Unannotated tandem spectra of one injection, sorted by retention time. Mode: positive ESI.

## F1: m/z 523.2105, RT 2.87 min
169.048 <8>, 219.099 <8>, 220.070 <29>, 224.134 <6>, 238.079 <35>, 239.082 <15>, 307.112 <100>, 307.153 <7>, 308.116 <16>, 451.271 <6>

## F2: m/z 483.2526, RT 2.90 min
120.078 <20>, 153.053 <28>, 181.050 <100>, 231.125 <21>, 265.139 <23>, 267.156 <69>, 268.167 <28>, 311.258 <21>, 426.656 <21>, 483.251 <22>

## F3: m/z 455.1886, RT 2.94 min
86.094 <13>, 115.054 <13>, 183.003 <12>, 198.126 <12>, 216.147 <14>, 239.090 <100>, 240.095 <27>, 355.202 <12>, 386.472 <13>, 453.250 <18>

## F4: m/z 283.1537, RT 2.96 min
108.073 <44>, 123.043 <45>, 128.082 <43>, 137.058 <43>, 181.050 <48>, 225.126 <47>, 252.136 <46>, 255.065 <46>, 265.141 <63>, 283.150 <100>

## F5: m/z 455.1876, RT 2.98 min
108.052 <12>, 151.037 <29>, 152.039 <12>, 239.090 <100>, 240.037 <12>, 240.090 <22>, 275.099 <20>, 314.109 <11>, 339.044 <11>, 448.756 <13>

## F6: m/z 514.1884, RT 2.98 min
137.057 <50>, 181.051 <100>, 183.054 <48>, 184.066 <50>, 225.795 <50>, 265.818 <63>, 267.157 <66>, 343.098 <89>, 365.193 <60>, 370.152 <50>

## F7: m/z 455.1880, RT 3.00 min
143.150 <17>, 177.110 <19>, 239.089 <100>, 249.118 <18>, 272.110 <20>, 274.114 <17>, 276.165 <17>, 299.169 <18>, 325.137 <21>, 453.280 <29>

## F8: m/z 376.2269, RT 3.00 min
87.102 <45>, 132.100 <49>, 177.123 <45>, 188.145 <43>, 191.104 <47>, 217.132 <64>, 233.082 <46>, 245.130 <100>, 325.194 <51>, 376.229 <65>

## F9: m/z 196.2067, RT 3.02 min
114.128 <13>, 130.058 <9>, 144.160 <15>, 155.108 <10>, 157.028 <9>, 163.074 <10>, 175.074 <10>, 179.116 <15>, 180.997 <13>, 196.205 <100>

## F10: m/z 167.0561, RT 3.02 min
88.950 <29>, 109.065 <36>, 139.106 <33>, 141.088 <32>, 144.000 <27>, 149.043 <22>, 151.107 <29>, 153.014 <25>, 159.120 <26>, 167.057 <100>

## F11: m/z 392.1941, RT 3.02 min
137.060 <60>, 161.059 <59>, 167.138 <58>, 170.070 <63>, 182.074 <63>, 189.096 <60>, 253.086 <73>, 260.149 <100>, 301.071 <54>, 353.141 <62>

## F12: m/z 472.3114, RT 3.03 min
87.102 <39>, 103.077 <100>, 109.051 <41>, 199.182 <67>, 225.105 <39>, 227.171 <62>, 239.096 <58>, 246.143 <93>, 278.115 <37>, 472.311 <52>

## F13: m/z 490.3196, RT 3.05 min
103.079 <100>, 113.060 <75>, 133.096 <88>, 175.074 <79>, 259.164 <86>, 267.155 <77>, 337.709 <82>, 349.122 <77>, 408.145 <75>, 439.252 <86>

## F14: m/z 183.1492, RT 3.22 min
95.082 <8>, 100.076 <12>, 123.044 <8>, 134.972 <9>, 138.103 <8>, 152.064 <8>, 156.140 <100>, 157.141 <13>, 167.108 <13>, 183.151 <71>

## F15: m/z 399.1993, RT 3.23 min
127.112 <9>, 129.103 <10>, 167.066 <9>, 205.218 <9>, 211.094 <100>, 211.129 <9>, 212.101 <10>, 279.144 <8>, 310.096 <9>, 383.152 <11>

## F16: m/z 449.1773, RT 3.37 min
120.081 <29>, 221.115 <15>, 233.077 <100>, 239.087 <37>, 241.089 <17>, 246.116 <15>, 254.142 <15>, 331.108 <15>, 343.112 <22>, 415.091 <16>

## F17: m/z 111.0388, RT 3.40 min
87.006 <24>, 99.013 <100>, 100.034 <11>

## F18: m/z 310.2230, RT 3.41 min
103.078 <78>, 143.055 <60>, 147.102 <100>, 149.096 <68>, 173.131 <79>, 187.056 <64>, 207.105 <69>, 285.121 <62>, 293.197 <78>, 310.227 <80>

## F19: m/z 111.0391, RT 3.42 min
79.022 <92>, 88.036 <97>, 96.011 <64>, 97.031 <100>, 99.021 <66>

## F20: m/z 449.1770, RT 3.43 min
120.080 <50>, 173.080 <63>, 177.109 <61>, 209.079 <47>, 217.106 <56>, 233.080 <100>, 234.146 <51>, 269.141 <51>, 334.084 <49>, 337.049 <54>

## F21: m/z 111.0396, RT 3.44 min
90.520 <50>, 98.511 <57>, 99.017 <48>, 99.530 <100>, 104.072 <13>

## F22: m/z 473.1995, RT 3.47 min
80.056 <23>, 153.090 <17>, 177.115 <17>, 199.124 <20>, 223.067 <20>, 227.126 <18>, 276.027 <18>, 437.732 <20>, 450.240 <20>, 473.197 <100>

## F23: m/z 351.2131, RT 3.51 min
103.075 <80>, 111.078 <44>, 121.100 <47>, 151.043 <48>, 235.092 <45>, 264.132 <45>, 273.075 <80>, 278.103 <44>, 337.223 <44>, 351.218 <100>

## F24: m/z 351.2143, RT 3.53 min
103.073 <34>, 129.095 <19>, 153.944 <19>, 211.100 <22>, 211.140 <20>, 218.157 <22>, 235.101 <25>, 312.192 <23>, 333.205 <37>, 351.213 <100>

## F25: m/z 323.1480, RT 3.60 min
92.912 <74>, 107.083 <74>, 109.100 <87>, 141.052 <86>, 161.095 <87>, 173.994 <86>, 203.141 <84>, 217.113 <80>, 229.162 <100>, 289.054 <81>

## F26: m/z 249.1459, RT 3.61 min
143.104 <28>, 147.118 <26>, 178.996 <30>, 184.072 <41>, 190.067 <34>, 191.190 <32>, 199.107 <51>, 213.112 <35>, 237.123 <26>, 249.147 <100>

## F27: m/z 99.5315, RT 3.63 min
81.957 <55>, 90.525 <100>

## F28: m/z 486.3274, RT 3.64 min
103.075 <15>, 129.090 <15>, 147.100 <24>, 217.145 <18>, 283.147 <16>, 290.198 <12>, 291.127 <13>, 469.301 <18>, 471.349 <13>, 486.326 <100>

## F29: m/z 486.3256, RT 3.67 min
103.074 <26>, 129.090 <27>, 129.106 <28>, 273.098 <24>, 311.185 <22>, 325.015 <24>, 469.304 <27>, 483.253 <21>, 484.793 <25>, 486.329 <100>

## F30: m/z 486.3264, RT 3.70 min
103.075 <58>, 133.091 <28>, 173.116 <47>, 184.075 <57>, 185.093 <28>, 265.183 <26>, 431.255 <29>, 451.269 <28>, 469.327 <30>, 486.328 <100>

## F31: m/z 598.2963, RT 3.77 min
109.065 <25>, 184.075 <100>, 225.150 <22>, 234.081 <24>, 267.058 <27>, 371.714 <27>, 579.354 <34>, 581.782 <28>, 589.489 <25>, 598.299 <74>

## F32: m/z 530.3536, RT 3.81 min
103.089 <17>, 119.100 <10>, 143.112 <11>, 147.105 <11>, 183.105 <13>, 267.191 <11>, 338.035 <11>, 442.173 <11>, 513.325 <21>, 530.354 <100>

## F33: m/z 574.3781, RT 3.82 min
83.048 <34>, 181.149 <41>, 184.115 <42>, 195.099 <35>, 203.113 <38>, 288.109 <39>, 318.192 <44>, 393.169 <35>, 521.998 <35>, 574.379 <100>

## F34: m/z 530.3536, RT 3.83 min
89.031 <4>, 89.061 <4>, 103.074 <9>, 117.096 <4>, 147.102 <7>, 173.121 <6>, 191.125 <4>, 471.379 <4>, 513.328 <4>, 530.354 <100>

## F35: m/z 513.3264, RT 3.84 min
103.074 <73>, 129.091 <100>, 147.099 <48>, 155.105 <52>, 191.129 <62>, 201.120 <52>, 218.145 <47>, 219.077 <54>, 243.158 <47>, 245.134 <54>

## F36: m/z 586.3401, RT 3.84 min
85.069 <14>, 133.095 <22>, 155.071 <25>, 173.082 <32>, 233.136 <15>, 288.156 <16>, 330.201 <18>, 435.124 <17>, 569.315 <20>, 586.345 <100>

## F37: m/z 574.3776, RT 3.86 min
103.074 <21>, 126.059 <21>, 221.145 <19>, 256.162 <18>, 308.110 <24>, 458.541 <25>, 521.340 <18>, 557.375 <18>, 559.328 <20>, 574.373 <100>

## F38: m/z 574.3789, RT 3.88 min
86.097 <10>, 117.056 <11>, 133.083 <12>, 216.062 <9>, 219.816 <9>, 283.090 <8>, 382.108 <9>, 475.146 <8>, 557.348 <10>, 574.376 <100>

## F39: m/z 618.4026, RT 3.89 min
101.023 <57>, 122.079 <50>, 182.049 <52>, 257.069 <58>, 295.180 <50>, 351.962 <52>, 377.188 <50>, 387.141 <52>, 458.234 <55>, 618.406 <100>

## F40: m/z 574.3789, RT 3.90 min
87.043 <16>, 107.089 <10>, 129.090 <15>, 130.063 <10>, 147.102 <17>, 163.076 <11>, 213.115 <9>, 225.096 <9>, 452.165 <11>, 574.381 <100>

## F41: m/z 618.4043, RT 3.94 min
117.091 <18>, 122.080 <16>, 133.089 <14>, 189.109 <15>, 221.141 <15>, 229.165 <15>, 384.213 <14>, 556.333 <17>, 616.359 <15>, 618.407 <100>

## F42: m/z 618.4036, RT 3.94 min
103.075 <20>, 173.117 <8>, 217.096 <10>, 279.124 <9>, 317.126 <9>, 535.147 <8>, 592.002 <9>, 601.376 <16>, 615.329 <12>, 618.405 <100>

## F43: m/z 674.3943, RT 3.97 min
101.109 <25>, 155.069 <38>, 173.080 <53>, 175.095 <34>, 205.132 <25>, 262.072 <29>, 285.117 <26>, 365.205 <26>, 651.630 <25>, 674.393 <100>

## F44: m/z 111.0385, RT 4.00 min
91.027 <33>, 96.007 <100>, 97.029 <87>, 99.917 <26>

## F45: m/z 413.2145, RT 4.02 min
109.067 <21>, 149.097 <20>, 165.096 <26>, 227.192 <20>, 285.117 <18>, 379.248 <19>, 394.202 <17>, 411.181 <20>, 411.236 <17>, 413.215 <100>

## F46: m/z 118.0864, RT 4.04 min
103.182 <3>, 118.086 <100>

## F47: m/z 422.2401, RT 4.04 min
122.075 <65>, 155.076 <100>, 171.132 <78>, 187.100 <66>, 199.017 <68>, 225.117 <73>, 239.087 <90>, 291.239 <73>, 307.113 <68>, 385.309 <80>

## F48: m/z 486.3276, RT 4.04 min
103.075 <27>, 107.083 <11>, 127.108 <10>, 189.054 <12>, 217.116 <10>, 233.085 <12>, 246.000 <13>, 385.249 <11>, 449.350 <10>, 486.328 <100>

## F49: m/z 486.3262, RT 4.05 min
99.045 <13>, 103.076 <33>, 141.038 <15>, 177.110 <23>, 235.153 <15>, 244.058 <15>, 264.139 <13>, 265.171 <30>, 470.266 <14>, 486.331 <100>

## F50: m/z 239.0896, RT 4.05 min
105.036 <30>, 106.035 <20>, 107.083 <20>, 122.064 <19>, 133.084 <17>, 163.076 <75>, 164.096 <22>, 201.129 <20>, 221.183 <20>, 239.090 <100>

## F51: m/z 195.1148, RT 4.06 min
81.069 <23>, 105.034 <23>, 121.039 <17>, 132.091 <16>, 151.102 <20>, 174.078 <17>, 179.074 <23>, 181.101 <16>, 192.793 <20>, 195.117 <100>

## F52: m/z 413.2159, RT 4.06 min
111.078 <25>, 130.040 <23>, 151.109 <30>, 237.121 <26>, 267.172 <23>, 311.231 <25>, 360.234 <23>, 411.193 <25>, 411.223 <32>, 413.217 <100>

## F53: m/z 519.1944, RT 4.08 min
123.046 <9>, 183.113 <8>, 383.220 <9>, 401.211 <8>, 473.107 <8>, 475.209 <10>, 507.498 <8>, 516.247 <11>, 517.476 <9>, 519.192 <100>

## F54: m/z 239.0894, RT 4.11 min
89.057 <25>, 105.033 <52>, 151.104 <26>, 163.076 <89>, 175.105 <26>, 200.129 <33>, 203.036 <24>, 205.118 <27>, 221.119 <29>, 239.089 <100>

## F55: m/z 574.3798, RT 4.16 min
103.076 <48>, 133.088 <26>, 141.093 <23>, 143.107 <21>, 147.104 <34>, 195.252 <20>, 321.092 <20>, 337.213 <24>, 455.188 <25>, 574.379 <100>

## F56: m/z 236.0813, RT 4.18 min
103.079 <9>, 113.059 <9>, 117.058 <16>, 126.039 <9>, 139.008 <11>, 157.081 <10>, 181.037 <11>, 216.086 <9>, 219.127 <9>, 236.079 <100>

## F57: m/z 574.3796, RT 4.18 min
103.075 <24>, 109.061 <13>, 110.079 <14>, 117.091 <20>, 147.100 <12>, 157.086 <12>, 189.096 <14>, 233.129 <18>, 393.189 <12>, 574.383 <100>

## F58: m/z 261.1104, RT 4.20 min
107.085 <20>, 123.088 <24>, 151.076 <37>, 151.116 <26>, 179.113 <21>, 183.140 <22>, 206.087 <22>, 215.126 <18>, 231.080 <24>, 261.113 <100>

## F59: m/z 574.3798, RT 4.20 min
103.076 <21>, 103.097 <14>, 134.088 <14>, 147.105 <15>, 273.069 <11>, 323.208 <12>, 345.093 <11>, 429.268 <11>, 543.240 <12>, 574.377 <100>

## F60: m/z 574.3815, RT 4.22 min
137.060 <14>, 143.105 <14>, 147.101 <49>, 160.112 <15>, 177.106 <14>, 199.118 <15>, 279.207 <15>, 455.189 <18>, 455.252 <14>, 574.384 <100>

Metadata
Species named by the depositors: Homo sapiens
MS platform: maXis
Preparation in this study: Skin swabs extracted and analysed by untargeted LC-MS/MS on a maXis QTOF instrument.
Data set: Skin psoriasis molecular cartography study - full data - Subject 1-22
